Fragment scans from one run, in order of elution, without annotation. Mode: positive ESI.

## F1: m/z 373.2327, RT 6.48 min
{"mass": [55.9946, 66.0631, 79.0858, 90.9765, 103.0765, 158.9656, 165.8239, 238.9107, 255.7996, 327.2261, 328.1958, 328.2296, 373.2362],
 "RelativeIntensity": [2, 2, 2, 100, 2, 3, 2, 3, 2, 82, 3, 23, 17]}

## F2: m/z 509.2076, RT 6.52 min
{"mass": [90.9765, 98.0838, 108.0899, 114.1209, 133.0422, 158.9659, 238.9099, 304.9607, 327.2265, 328.2354, 373.2317, 374.2416],
 "RelativeIntensity": [93, 3, 4, 4, 4, 8, 5, 5, 100, 19, 60, 22]}

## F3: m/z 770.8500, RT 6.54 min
{"mass": [57.0773, 90.9765, 148.1847, 158.9640, 178.1979, 204.8184, 226.9513, 294.9419, 303.9042, 362.9315, 551.5658, 690.5212, 757.5656],
 "RelativeIntensity": [3, 58, 3, 61, 3, 3, 100, 4, 3, 6, 4, 4, 4]}

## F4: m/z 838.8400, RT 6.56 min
{"mass": [73.0289, 87.0447, 90.9765, 106.9335, 158.9642, 192.8290, 226.9509, 294.9418, 362.9331, 454.2032, 487.5627, 582.0143],
 "RelativeIntensity": [6, 4, 59, 5, 54, 5, 100, 7, 20, 5, 6, 6]}

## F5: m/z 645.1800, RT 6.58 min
{"mass": [71.0478, 90.9764, 327.2261, 328.2358, 343.2275, 373.2320, 374.2403, 404.1763, 476.6653, 520.0480],
 "RelativeIntensity": [5, 63, 73, 6, 8, 100, 23, 6, 6, 7]}

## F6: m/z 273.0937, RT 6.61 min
{"mass": [62.9826, 90.9773, 110.0678, 150.1026, 201.1644, 233.0773, 246.0785, 273.0937],
 "RelativeIntensity": [1, 1, 1, 7, 1, 2, 1, 100]}

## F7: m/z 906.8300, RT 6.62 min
{"mass": [50.9819, 62.9638, 67.8856, 69.9248, 90.9764, 158.9643, 226.9512, 254.0843, 352.2432, 362.9317, 408.7802, 459.9102, 779.5559],
 "RelativeIntensity": [6, 6, 6, 6, 57, 50, 100, 9, 7, 13, 7, 8, 8]}

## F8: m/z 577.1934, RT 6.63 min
{"mass": [90.9765, 132.9707, 158.9654, 203.9362, 236.1445, 314.3436, 327.2257, 328.2362, 360.9088, 373.2317, 374.2410, 374.3581],
 "RelativeIntensity": [100, 5, 8, 5, 6, 6, 96, 26, 6, 83, 22, 6]}

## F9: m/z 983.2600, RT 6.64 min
{"mass": [73.0476, 91.0572, 167.0575, 225.0446, 285.0127, 286.0122, 299.0616, 300.0660, 355.0768, 356.0741, 359.0346, 360.0303, 371.1080, 408.4966],
 "RelativeIntensity": [25, 100, 23, 8, 22, 7, 33, 8, 37, 10, 24, 6, 9, 6]}

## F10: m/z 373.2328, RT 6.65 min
{"mass": [90.9765, 158.9500, 158.9648, 166.8422, 176.0638, 238.9084, 327.2261, 328.2304, 373.2350],
 "RelativeIntensity": [100, 2, 3, 2, 2, 3, 90, 23, 20]}

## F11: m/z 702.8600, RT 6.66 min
{"mass": [90.9765, 91.0577, 158.9638, 179.0903, 226.9512, 227.9561, 294.9377, 327.2334, 362.9245, 373.2346, 406.2776, 412.6737, 611.6641],
 "RelativeIntensity": [74, 2, 69, 2, 100, 2, 16, 2, 14, 3, 3, 2, 3]}

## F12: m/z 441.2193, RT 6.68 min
{"mass": [59.0611, 73.0289, 90.9764, 158.9658, 246.9153, 271.1544, 327.2260, 328.2308, 373.2327, 374.2413, 421.8145],
 "RelativeIntensity": [7, 3, 100, 18, 3, 3, 81, 22, 66, 15, 3]}

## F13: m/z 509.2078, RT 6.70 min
{"mass": [89.0603, 90.9765, 133.9428, 157.8687, 158.9655, 172.8634, 239.8077, 296.0110, 306.8967, 327.2260, 328.2344, 373.2315, 374.2417, 430.3717],
 "RelativeIntensity": [5, 89, 4, 5, 8, 4, 4, 5, 4, 100, 19, 93, 20, 5]}

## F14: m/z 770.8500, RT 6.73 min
{"mass": [78.1139, 90.9764, 158.9639, 226.9310, 226.9512, 267.9565, 294.9413, 362.9320, 580.5784],
 "RelativeIntensity": [2, 58, 70, 5, 100, 2, 4, 9, 3]}

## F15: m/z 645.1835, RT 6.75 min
{"mass": [90.9765, 157.9121, 158.9655, 230.7797, 327.2259, 328.2365, 338.0629, 373.2310, 374.2440, 547.8771],
 "RelativeIntensity": [81, 7, 8, 6, 100, 8, 6, 90, 30, 6]}

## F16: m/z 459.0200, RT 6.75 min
{"mass": [73.0290, 90.9776, 158.9655, 255.0575, 256.0637, 298.2230, 320.8278, 323.0482, 377.8037],
 "RelativeIntensity": [6, 23, 6, 100, 12, 5, 8, 6, 6]}

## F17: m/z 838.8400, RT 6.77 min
{"mass": [73.0290, 90.9766, 145.1544, 158.9639, 226.9513, 294.9415, 362.9326],
 "RelativeIntensity": [4, 64, 3, 62, 100, 5, 13]}

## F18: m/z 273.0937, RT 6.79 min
{"mass": [62.9822, 72.9407, 90.9772, 118.1229, 130.8228, 135.0822, 148.8477, 150.1027, 233.0786, 273.0936],
 "RelativeIntensity": [1, 1, 1, 1, 1, 1, 1, 5, 1, 100]}

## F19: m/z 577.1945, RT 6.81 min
{"mass": [51.0719, 60.0567, 90.9765, 116.0848, 158.9659, 226.9559, 327.2264, 328.2343, 373.2323, 374.2408, 461.8773, 508.4706, 570.4292],
 "RelativeIntensity": [4, 4, 79, 5, 8, 6, 91, 19, 100, 26, 6, 6, 6]}

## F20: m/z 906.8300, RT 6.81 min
{"mass": [70.9421, 82.0324, 90.9766, 158.9641, 226.9513, 294.9426, 362.9318, 530.8287, 584.0862, 624.8680, 759.5073, 877.5464],
 "RelativeIntensity": [6, 5, 54, 66, 100, 11, 15, 7, 7, 7, 8, 8]}

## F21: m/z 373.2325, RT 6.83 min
{"mass": [59.0343, 90.9765, 158.9656, 250.1629, 285.9338, 327.2261, 328.2301, 329.2438, 373.2358],
 "RelativeIntensity": [1, 100, 3, 2, 2, 91, 24, 3, 23]}

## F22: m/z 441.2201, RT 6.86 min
{"mass": [59.0496, 59.0611, 73.0290, 89.0603, 90.9765, 106.9663, 158.9657, 271.1575, 327.2257, 328.2348, 340.1960, 364.3077, 373.2322, 374.2413],
 "RelativeIntensity": [3, 14, 4, 3, 100, 3, 6, 5, 92, 17, 3, 4, 77, 14]}

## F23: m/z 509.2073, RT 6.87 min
{"mass": [67.9285, 73.0293, 90.9765, 149.1357, 158.9651, 175.0618, 175.1300, 235.9882, 254.2488, 282.2798, 327.2260, 328.2354, 373.2319, 374.2422],
 "RelativeIntensity": [3, 5, 100, 3, 8, 3, 4, 5, 10, 5, 87, 16, 73, 17]}

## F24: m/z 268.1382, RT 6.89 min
{"mass": [60.0450, 69.0706, 73.0285, 89.0605, 90.9765, 91.9806, 98.9842, 132.9887, 133.0859, 158.9638, 159.9688, 195.1226, 223.1212, 226.9553],
 "RelativeIntensity": [1, 1, 31, 4, 100, 1, 4, 3, 3, 26, 1, 10, 3, 2]}

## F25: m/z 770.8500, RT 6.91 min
{"mass": [90.9764, 158.9638, 208.1527, 226.9312, 226.9512, 227.9560, 294.9381, 362.9309, 430.9206, 431.6548, 536.7053],
 "RelativeIntensity": [66, 72, 2, 5, 100, 5, 15, 11, 3, 2, 2]}

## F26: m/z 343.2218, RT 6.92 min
{"mass": [57.0425, 88.9934, 89.0607, 90.9774, 95.0860, 107.9671, 299.1978, 343.2211],
 "RelativeIntensity": [3, 4, 4, 25, 4, 12, 7, 100]}

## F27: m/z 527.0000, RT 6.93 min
{"mass": [80.9465, 84.8792, 90.9720, 90.9774, 144.9448, 152.1232, 158.9662, 175.2204, 209.9381, 255.0571, 256.0640, 323.0497, 389.7722],
 "RelativeIntensity": [6, 6, 8, 32, 6, 6, 6, 6, 8, 100, 10, 24, 8]}

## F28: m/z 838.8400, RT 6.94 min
{"mass": [89.8801, 90.9765, 158.9641, 226.9309, 226.9513, 294.9402, 362.9307, 462.3784, 726.2087],
 "RelativeIntensity": [2, 56, 58, 5, 100, 5, 4, 3, 4]}

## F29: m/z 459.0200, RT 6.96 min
{"mass": [74.0969, 90.9774, 120.9884, 148.0053, 158.9652, 255.0573, 309.8030, 311.7567, 323.0508, 324.0508, 438.6981],
 "RelativeIntensity": [4, 22, 6, 4, 14, 100, 4, 4, 21, 5, 5]}

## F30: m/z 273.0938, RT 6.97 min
{"mass": [90.9774, 106.0865, 150.1048, 205.0468, 233.0797, 273.0937],
 "RelativeIntensity": [1, 1, 4, 1, 3, 100]}

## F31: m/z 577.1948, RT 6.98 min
{"mass": [90.9765, 158.9647, 226.9539, 327.2259, 328.2342, 373.2318, 374.2357, 406.9804, 524.7464],
 "RelativeIntensity": [75, 8, 7, 88, 18, 100, 35, 6, 5]}

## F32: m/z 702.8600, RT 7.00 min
{"mass": [90.9765, 136.1733, 158.9639, 179.9613, 180.1078, 226.9301, 226.9512, 227.9577, 294.9424, 362.9277, 372.9133, 430.9221, 505.7495, 623.5496],
 "RelativeIntensity": [75, 1, 75, 1, 1, 6, 100, 4, 10, 10, 1, 2, 1, 1]}

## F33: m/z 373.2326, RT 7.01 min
{"mass": [64.9781, 90.9765, 177.0945, 327.2265, 328.2293, 329.2428, 373.2358],
 "RelativeIntensity": [2, 100, 2, 85, 15, 2, 17]}

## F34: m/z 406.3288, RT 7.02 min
{"mass": [89.0605, 90.9772, 100.8933, 135.0045, 148.8838, 180.8577, 184.8903, 203.0676, 274.0191, 360.3230, 361.3333, 406.3284],
 "RelativeIntensity": [3, 7, 3, 12, 3, 3, 4, 7, 4, 80, 32, 100]}

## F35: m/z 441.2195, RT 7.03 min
{"mass": [57.9199, 59.0612, 73.0290, 90.9765, 158.9654, 202.0979, 217.2035, 226.1456, 238.9542, 294.2175, 327.2263, 328.2354, 373.2326, 374.2424],
 "RelativeIntensity": [3, 14, 3, 100, 7, 3, 3, 4, 4, 4, 85, 14, 57, 18]}

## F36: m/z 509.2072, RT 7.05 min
{"mass": [87.9655, 90.9765, 129.1252, 158.9656, 205.1883, 300.8553, 327.2261, 328.2350, 373.2322, 374.2008, 374.2433, 434.8473],
 "RelativeIntensity": [4, 88, 5, 17, 4, 6, 100, 27, 80, 5, 29, 5]}

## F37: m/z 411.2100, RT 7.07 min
{"mass": [90.9774, 107.9676, 299.1971, 325.2149, 343.2206, 344.2291, 345.2037, 372.1833, 393.2958],
 "RelativeIntensity": [32, 11, 9, 23, 100, 24, 17, 6, 13]}

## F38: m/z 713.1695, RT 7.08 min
{"mass": [90.9767, 106.0575, 226.9540, 327.2264, 328.2322, 373.2318, 374.2420, 401.3814],
 "RelativeIntensity": [41, 7, 6, 62, 8, 100, 32, 7]}

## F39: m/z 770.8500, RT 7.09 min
{"mass": [53.9786, 90.9764, 158.9639, 226.9311, 226.9513, 227.9569, 294.9378, 299.0641, 362.9321, 394.0394, 430.9199, 444.8202, 621.0933],
 "RelativeIntensity": [1, 64, 78, 6, 100, 2, 14, 2, 9, 2, 4, 1, 2]}

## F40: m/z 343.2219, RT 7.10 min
{"mass": [63.0643, 66.0707, 89.0607, 90.9775, 93.8945, 96.0241, 107.9676, 220.1039, 299.2000, 305.9604, 313.9609, 314.7824, 343.2214],
 "RelativeIntensity": [3, 3, 4, 19, 4, 3, 8, 4, 20, 4, 4, 4, 100]}

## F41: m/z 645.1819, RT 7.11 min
{"mass": [90.9765, 115.9716, 116.9916, 193.9881, 243.1260, 327.2260, 328.2340, 373.2315, 374.2440, 441.2308, 595.7527],
 "RelativeIntensity": [54, 5, 5, 5, 5, 62, 11, 100, 21, 7, 6]}

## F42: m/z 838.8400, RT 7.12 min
{"mass": [73.0290, 90.9764, 99.0716, 158.9660, 226.9511, 294.9375, 328.9016, 343.2618, 362.9333, 402.2779, 430.9206, 433.7051, 498.9116, 698.8035],
 "RelativeIntensity": [3, 50, 2, 63, 100, 16, 2, 2, 14, 3, 10, 2, 2, 2]}

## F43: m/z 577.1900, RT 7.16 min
{"mass": [90.9765, 103.0873, 111.0317, 226.9543, 257.9059, 269.7289, 327.1263, 327.2264, 328.2346, 373.2319, 374.2422, 392.3949, 394.0694, 441.2219],
 "RelativeIntensity": [75, 5, 6, 6, 5, 5, 5, 78, 21, 100, 23, 6, 6, 7]}

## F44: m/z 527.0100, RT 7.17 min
{"mass": [69.9184, 90.9772, 112.9516, 120.9879, 158.9652, 255.0574, 256.0652, 323.0509],
 "RelativeIntensity": [5, 23, 5, 7, 6, 100, 9, 26]}

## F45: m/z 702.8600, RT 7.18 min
{"mass": [64.9779, 90.9765, 158.9639, 159.9689, 226.9311, 226.9513, 227.9589, 255.8224, 294.9377, 301.7910, 362.9257, 363.1245],
 "RelativeIntensity": [2, 79, 84, 2, 5, 100, 5, 1, 15, 1, 10, 1]}

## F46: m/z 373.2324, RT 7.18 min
{"mass": [55.9228, 90.9765, 182.1556, 295.3611, 327.2256, 328.2300, 373.2357],
 "RelativeIntensity": [2, 100, 2, 2, 72, 18, 15]}

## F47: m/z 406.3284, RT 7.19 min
{"mass": [90.9768, 135.0040, 167.0296, 184.8909, 203.0669, 232.8666, 255.0582, 315.2324, 360.3227, 361.3266, 406.3287],
 "RelativeIntensity": [4, 7, 3, 4, 11, 4, 3, 4, 92, 25, 100]}

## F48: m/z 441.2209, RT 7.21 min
{"mass": [59.0611, 90.9765, 117.8688, 121.0663, 158.9650, 181.7787, 236.8105, 327.2259, 328.2356, 356.3996, 373.2322, 374.2434],
 "RelativeIntensity": [15, 100, 3, 3, 5, 3, 5, 98, 16, 4, 81, 18]}

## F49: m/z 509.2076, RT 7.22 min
{"mass": [90.9766, 158.9651, 188.8342, 327.2263, 328.2364, 373.2329, 374.2433, 406.1349, 448.0351],
 "RelativeIntensity": [99, 9, 4, 100, 19, 72, 18, 4, 5]}

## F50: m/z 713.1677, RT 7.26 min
{"mass": [58.9129, 64.9245, 64.9522, 90.9764, 136.1356, 226.9543, 327.2268, 328.2344, 373.2316, 374.2410, 441.2268],
 "RelativeIntensity": [5, 5, 4, 46, 5, 7, 63, 6, 100, 12, 8]}

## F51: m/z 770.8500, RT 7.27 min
{"mass": [58.0522, 71.9510, 72.0214, 78.9403, 89.0163, 90.9765, 110.0728, 158.9639, 226.9310, 226.9512, 227.9557, 294.9380, 362.9257],
 "RelativeIntensity": [1, 1, 2, 2, 1, 74, 2, 74, 4, 100, 5, 17, 11]}

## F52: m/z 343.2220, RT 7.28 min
{"mass": [58.9260, 59.9395, 74.9993, 90.9772, 107.9678, 155.1256, 281.7651, 299.1996, 343.2215],
 "RelativeIntensity": [3, 2, 3, 15, 15, 3, 3, 20, 100]}

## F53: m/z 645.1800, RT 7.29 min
{"mass": [90.9764, 158.9655, 170.1579, 279.1068, 327.2268, 328.2327, 332.2770, 338.0097, 373.2316, 374.2415, 374.8808, 382.4730, 516.0547, 567.8727],
 "RelativeIntensity": [70, 12, 6, 6, 87, 9, 7, 6, 100, 37, 6, 6, 6, 6]}

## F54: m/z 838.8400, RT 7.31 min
{"mass": [59.0504, 73.0291, 90.9765, 158.9638, 226.9310, 226.9512, 294.9429, 301.9629, 362.9327, 382.0925, 390.7209, 430.9211, 461.8048],
 "RelativeIntensity": [2, 4, 61, 63, 5, 100, 13, 2, 11, 3, 3, 10, 3]}

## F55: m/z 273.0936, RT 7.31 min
{"mass": [51.9150, 55.9253, 59.0172, 62.9823, 118.9734, 146.9828, 150.1026, 189.0556, 205.0465, 233.0786, 273.0937],
 "RelativeIntensity": [1, 1, 1, 1, 1, 1, 4, 1, 1, 1, 100]}

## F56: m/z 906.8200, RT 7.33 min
{"mass": [72.1025, 90.9765, 158.9638, 226.9512, 227.9572, 231.8549, 272.9379, 294.9421, 362.9323, 394.0001, 430.9171, 461.9405],
 "RelativeIntensity": [2, 49, 50, 100, 4, 4, 3, 14, 16, 3, 10, 3]}

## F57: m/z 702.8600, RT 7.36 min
{"mass": [90.9765, 158.9639, 165.8606, 226.9302, 226.9511, 227.9582, 294.9378, 362.9272, 405.4460, 430.9205, 680.8999],
 "RelativeIntensity": [68, 68, 1, 6, 100, 4, 16, 7, 1, 2, 1]}

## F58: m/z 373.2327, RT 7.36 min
{"mass": [90.9765, 158.9650, 207.8549, 327.2259, 328.2288, 373.2357],
 "RelativeIntensity": [100, 5, 2, 77, 15, 21]}

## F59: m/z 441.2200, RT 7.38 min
{"mass": [59.0611, 73.0290, 90.9765, 102.0300, 112.0051, 158.9656, 165.0928, 264.1927, 291.0306, 327.2260, 328.2353, 373.2327, 374.2422, 388.8754],
 "RelativeIntensity": [20, 4, 100, 3, 4, 7, 4, 4, 4, 93, 19, 78, 22, 4]}

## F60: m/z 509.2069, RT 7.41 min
{"mass": [89.9207, 90.9765, 91.9226, 103.9408, 158.9655, 169.1578, 184.8908, 297.8460, 327.2260, 328.2296, 373.2320, 374.2428],
 "RelativeIntensity": [4, 92, 3, 4, 6, 3, 4, 4, 100, 24, 66, 14]}

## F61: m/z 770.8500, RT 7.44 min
{"mass": [56.9034, 90.9765, 118.9341, 157.1761, 158.9639, 164.8902, 226.9310, 226.9512, 227.9563, 294.9385, 362.9272, 385.0824, 764.6249],
 "RelativeIntensity": [1, 68, 1, 1, 68, 1, 4, 100, 2, 13, 14, 1, 2]}

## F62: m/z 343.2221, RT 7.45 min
{"mass": [89.0601, 90.9776, 107.9679, 153.1286, 299.2003, 303.2285, 326.0875, 343.2224],
 "RelativeIntensity": [4, 21, 17, 4, 23, 5, 4, 100]}

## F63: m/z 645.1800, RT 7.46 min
{"mass": [64.9948, 78.0347, 90.9766, 158.9648, 159.9963, 220.9745, 226.9536, 327.2262, 328.2338, 373.2327, 374.2437],
 "RelativeIntensity": [5, 5, 84, 9, 6, 6, 7, 92, 12, 100, 32]}

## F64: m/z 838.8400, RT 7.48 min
{"mass": [59.0497, 73.0290, 90.9765, 158.9640, 159.9697, 226.9512, 227.9588, 294.9126, 294.9432, 362.9311, 410.9392, 430.9226, 471.1329, 817.0289],
 "RelativeIntensity": [4, 2, 53, 66, 2, 100, 3, 3, 10, 11, 3, 10, 2, 2]}

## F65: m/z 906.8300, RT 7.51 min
{"mass": [90.9764, 158.9638, 176.1929, 226.9310, 226.9512, 227.9563, 294.9412, 362.9323, 430.9181, 448.4842],
 "RelativeIntensity": [52, 55, 3, 6, 100, 4, 7, 6, 6, 4]}

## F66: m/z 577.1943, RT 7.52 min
{"mass": [73.0288, 90.9765, 158.9653, 198.2512, 327.2261, 328.2358, 373.2319, 374.2429],
 "RelativeIntensity": [6, 87, 8, 6, 79, 29, 100, 27]}

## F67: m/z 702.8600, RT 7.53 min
{"mass": [90.9765, 158.9639, 184.9507, 226.9310, 226.9513, 227.9568, 294.9379, 314.7874, 338.9984, 362.9325, 430.9194, 446.3786, 494.5932, 505.8115],
 "RelativeIntensity": [80, 75, 1, 5, 100, 2, 11, 1, 1, 7, 1, 1, 1, 1]}

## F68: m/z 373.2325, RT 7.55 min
{"mass": [76.9362, 84.9046, 90.9765, 158.9652, 327.2261, 328.2300, 373.2351],
 "RelativeIntensity": [2, 2, 100, 5, 83, 22, 23]}

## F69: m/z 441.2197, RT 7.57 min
{"mass": [59.0611, 73.0290, 90.9765, 137.9744, 158.9653, 327.2261, 328.2347, 373.2323, 374.2413],
 "RelativeIntensity": [15, 4, 99, 3, 8, 100, 22, 72, 16]}

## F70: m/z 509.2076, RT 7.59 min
{"mass": [73.0291, 90.9765, 168.8937, 214.0847, 235.7679, 242.1898, 327.2259, 328.2349, 373.2315, 374.2425],
 "RelativeIntensity": [5, 100, 4, 4, 5, 5, 89, 24, 82, 20]}

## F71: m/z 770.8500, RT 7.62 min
{"mass": [66.9302, 90.9766, 97.8550, 158.9640, 159.9695, 226.9514, 264.2498, 294.9378, 362.9325, 430.9200, 433.0484],
 "RelativeIntensity": [1, 71, 1, 73, 1, 100, 2, 12, 9, 2, 2]}

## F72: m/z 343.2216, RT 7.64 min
{"mass": [89.0603, 90.9775, 107.9678, 186.8850, 233.2592, 299.1972, 343.2216],
 "RelativeIntensity": [8, 25, 29, 4, 5, 9, 100]}

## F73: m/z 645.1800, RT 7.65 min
{"mass": [56.0035, 90.9766, 158.9655, 194.2464, 226.9527, 253.2117, 297.3631, 327.2265, 373.2312, 374.2414],
 "RelativeIntensity": [6, 78, 14, 7, 8, 7, 7, 97, 100, 13]}

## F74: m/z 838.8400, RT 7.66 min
{"mass": [90.9765, 158.9639, 159.9672, 226.9513, 227.9542, 294.9380, 362.9258, 430.9136],
 "RelativeIntensity": [48, 60, 1, 100, 4, 8, 14, 7]}

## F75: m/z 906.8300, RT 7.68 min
{"mass": [80.9483, 90.9765, 158.9639, 184.0757, 216.9247, 226.9512, 227.9574, 294.9393, 362.9262, 430.9131],
 "RelativeIntensity": [2, 35, 45, 4, 1, 100, 3, 4, 18, 12]}

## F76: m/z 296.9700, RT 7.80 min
{"mass": [84.9597, 195.8955, 204.9326, 213.9057, 214.9176, 220.9092, 232.9271, 250.9377, 251.8850, 251.9286, 253.8844, 254.9538, 273.8444, 274.9011],
 "RelativeIntensity": [30, 26, 19, 21, 16, 15, 100, 62, 48, 27, 14, 13, 12, 22]}

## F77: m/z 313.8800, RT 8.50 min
{"mass": [50.9492, 243.0209, 248.9036, 254.9109, 268.0957, 269.1027, 273.8667, 273.8938, 286.1073, 291.9032, 292.9037, 297.8777, 298.9214],
 "RelativeIntensity": [5, 6, 15, 12, 100, 14, 10, 41, 68, 29, 8, 11, 7]}

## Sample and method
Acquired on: Q Exactive
Preparation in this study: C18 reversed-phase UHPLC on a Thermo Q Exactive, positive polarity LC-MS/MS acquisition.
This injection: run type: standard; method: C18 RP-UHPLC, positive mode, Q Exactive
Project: ONR HumanStudy
